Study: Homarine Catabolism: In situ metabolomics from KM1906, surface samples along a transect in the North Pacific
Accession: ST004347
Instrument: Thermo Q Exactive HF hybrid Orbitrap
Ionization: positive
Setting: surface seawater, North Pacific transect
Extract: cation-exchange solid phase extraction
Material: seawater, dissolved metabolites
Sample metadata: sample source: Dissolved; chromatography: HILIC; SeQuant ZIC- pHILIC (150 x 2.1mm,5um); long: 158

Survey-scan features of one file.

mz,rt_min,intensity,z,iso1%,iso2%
294.973,11.99,3.5e4,-,-,-
322.867,11.99,2.3e4,-,-,-
251.985,11.99,1.8e4,-,-,-
152.128,11.99,1.8e4,-,-,-
294.877,11.99,1.7e4,-,-,-
275.928,12.00,4.8e4,-,-,-
353.906,12.00,2.6e4,-,-,-
142.996,12.00,1.8e4,-,-,-
258.917,12.00,1.7e4,-,-,-
192.024,12.02,2.6e4,-,-,-
235.081,12.02,2.0e4,-,-,-
259.951,12.02,1.9e4,-,-,-
277.961,12.02,1.7e4,-,-,-
226.071,12.02,1.6e4,-,-,-
153.077,12.02,1.5e4,-,-,-
157.029,12.04,3.6e4,-,-,-
300.977,12.04,3.2e4,-,-,-
422.870,12.04,2.2e4,-,-,-
340.349,12.04,1.8e4,-,-,-
274.996,12.04,1.6e4,-,-,-
151.112,12.04,1.5e4,-,-,-
299.943,12.05,2.6e4,-,-,-
395.920,12.05,2.1e4,-,-,-
304.937,12.05,1.8e4,-,-,-
321.166,12.05,1.5e4,-,-,-
130.050,12.08,2.9e4,-,-,-
278.995,12.08,2.6e4,-,-,-
298.909,12.08,2.5e4,-,-,-
314.886,12.10,2.3e4,-,-,-
198.950,12.10,2.3e4,-,-,-
84.045,12.10,2.2e4,-,-,-
289.140,12.10,2.2e4,-,-,-
241.060,12.10,1.7e4,-,-,-
212.033,12.10,1.5e4,-,-,-
375.887,12.11,2.3e4,-,-,-
285.119,12.11,2.0e4,-,-,-
143.011,12.11,1.5e4,-,-,-
399.891,12.14,3.6e4,-,-,-
279.903,12.14,3.5e4,-,-,-
380.859,12.14,2.0e4,-,-,-
86.097,12.14,1.7e4,-,-,-
240.919,12.16,6.9e4,-,-,-
478.866,12.16,4.3e4,-,-,-
219.098,12.16,2.1e4,-,-,-
183.975,12.16,1.6e4,-,-,-
274.910,12.17,3.1e4,-,-,-
402.884,12.17,2.6e4,-,-,-
129.957,12.17,2.1e4,-,-,-
358.877,12.17,2.0e4,-,-,-
84.081,12.17,1.7e4,-,-,-
136.950,12.19,4.6e4,-,-,-
268.893,12.19,4.5e4,-,-,-
202.934,12.19,2.3e4,-,-,-
318.939,12.19,2.2e4,-,-,-
171.960,12.19,1.7e4,-,-,-
360.852,12.19,1.6e4,-,-,-
274.894,12.21,3.1e4,-,-,-
113.071,12.21,2.3e4,-,-,-
80.949,12.21,1.7e4,-,-,-
378.902,12.21,1.6e4,-,-,-
163.033,12.21,1.6e4,-,-,-
417.050,12.22,1.5e4,-,-,-
204.931,12.24,1.5e4,-,-,-
351.938,12.25,2.0e4,-,-,-
482.837,12.25,1.8e4,-,-,-
227.268,12.25,1.6e4,-,-,-
134.045,12.27,5.1e4,-,-,-
178.009,12.27,3.4e4,-,-,-
116.053,12.27,1.8e4,-,-,-
179.011,12.28,1.8e4,-,-,-
120.973,12.32,4.4e4,-,-,-
479.864,12.32,2.4e4,-,-,-
228.084,12.32,1.6e4,-,-,-
124.051,12.33,2.0e4,-,-,-
398.913,12.33,1.8e4,-,-,-
358.201,12.33,1.7e4,-,-,-
75.094,12.33,1.6e4,-,-,-
333.056,12.35,1.8e4,-,-,-
144.081,12.35,1.6e4,-,-,-
206.103,12.36,1.7e4,-,-,-
155.107,12.38,1.8e4,-,-,-
138.066,12.39,2.1e4,-,-,-
151.097,12.39,1.8e4,-,-,-
227.263,12.39,1.8e4,-,-,-
238.108,12.39,1.5e4,-,-,-
418.160,12.41,4.0e4,-,-,-
629.093,12.41,2.9e4,-,-,-
477.105,12.41,2.8e4,-,-,-
374.137,12.41,1.6e4,-,-,-
433.104,12.42,6.3e4,-,-,-
398.125,12.42,4.3e4,-,-,-
60.058,12.42,3.9e4,-,-,-
649.109,12.42,3.4e4,-,-,-
505.093,12.42,2.4e4,-,-,-
459.095,12.42,2.3e4,-,-,-
482.107,12.42,1.9e4,-,-,-
481.120,12.42,1.7e4,-,-,-
153.091,12.42,1.7e4,-,-,-
545.111,12.44,3.9e4,-,-,-
460.125,12.44,3.4e4,-,-,-
